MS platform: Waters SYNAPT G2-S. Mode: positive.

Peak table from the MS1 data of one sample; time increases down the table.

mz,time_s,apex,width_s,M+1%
365.211,561,2.3e2,13,-
175.070,561,2.2e2,15,-
269.098,561,1.9e2,20,-
157.078,561,4.2e2,25,-
124.081,561,3.9e2,10,-
351.241,561,3.2e2,6,-
159.111,561,2.5e2,17,-
389.198,561,1.7e2,8,-
311.201,561,1.6e2,7,-
145.030,561,1.0e2,16,-
275.120,563,3.5e2,10,-
165.122,563,2.2e2,11,-
147.075,563,1.7e2,18,-
203.103,563,1.6e2,7,-
236.164,564,3.8e2,19,-
140.989,564,3.8e2,28,-
125.980,564,3.4e2,34,-
331.211,564,2.2e2,38,-
77.032,564,2.1e2,11,-
118.079,564,1.9e2,14,-
193.157,564,1.5e2,10,-
223.090,564,9.8e1,8,-
323.080,566,3.5e2,9,-
429.247,566,2.3e2,17,-
208.940,566,2.3e2,36,-
267.195,566,2.1e2,13,-
308.205,569,4.2e2,13,-
146.975,569,3.0e2,27,-
135.986,569,2.6e2,13,-
100.504,569,2.2e2,26,-
121.059,569,1.4e2,10,-
139.106,569,9.6e1,7,-
200.143,570,4.4e2,10,-
262.857,570,1.9e2,12,-
357.176,570,1.5e2,9,-
284.237,572,4.3e2,12,-
245.135,572,4.0e2,15,-
213.108,572,3.7e2,17,-
133.057,572,3.4e2,28,-
251.123,572,2.5e2,18,-
230.886,572,1.9e2,23,-
145.095,572,1.5e2,13,-
97.955,572,1.4e2,12,-
191.101,572,1.2e2,15,-
137.959,573,4.1e2,19,-
233.114,573,3.9e2,15,-
397.171,573,2.1e2,10,-
236.935,573,1.8e2,14,-
215.143,573,1.6e2,16,-
201.884,573,1.3e2,12,-
195.908,575,4.4e2,44,-
105.947,575,2.5e2,39,-
318.155,575,2.5e2,9,-
158.091,575,2.0e2,25,-
105.063,575,1.9e2,26,-
223.130,575,1.9e2,7,-
287.147,575,1.3e2,11,-
169.080,575,9.2e1,16,-
239.161,576,3.4e2,14,-
271.151,576,3.4e2,15,-
114.965,576,3.0e2,29,-
221.152,576,1.8e2,11,-
227.123,577,4.7e2,11,-
126.954,577,3.5e2,7,-
261.146,577,2.6e2,38,-
505.348,577,2.0e2,10,-
185.110,577,1.7e2,9,-
247.891,577,1.6e2,16,-
257.095,577,1.5e2,11,-
175.107,577,1.4e2,10,-
357.172,578,3.1e2,12,-
500.393,578,1.9e2,12,-
101.958,578,1.6e2,26,-
453.198,578,1.6e2,7,-
197.912,578,1.3e2,10,-
255.119,578,1.2e2,20,-
233.077,581,4.6e2,13,-
312.327,581,3.0e2,20,-
275.088,581,2.9e2,7,-
135.074,581,2.8e2,19,-
181.103,581,2.4e2,26,-
299.125,581,1.9e2,8,-
163.143,581,1.6e2,17,-
215.105,581,1.3e2,10,-
149.017,582,3.6e2,13,-
243.883,582,3.0e2,25,-
112.960,582,2.0e2,15,-
195.076,582,1.8e2,7,-
97.985,582,1.4e2,8,-
228.193,583,4.3e2,4,-
249.146,583,2.4e2,11,-
267.157,583,2.4e2,8,-
172.972,583,2.1e2,15,-
161.007,583,1.9e2,26,-
279.157,583,1.9e2,8,-
345.278,583,1.6e2,7,-
99.955,583,1.2e2,9,-
87.997,584,3.9e2,7,-
507.273,584,2.8e2,4,-
193.156,584,2.7e2,11,-
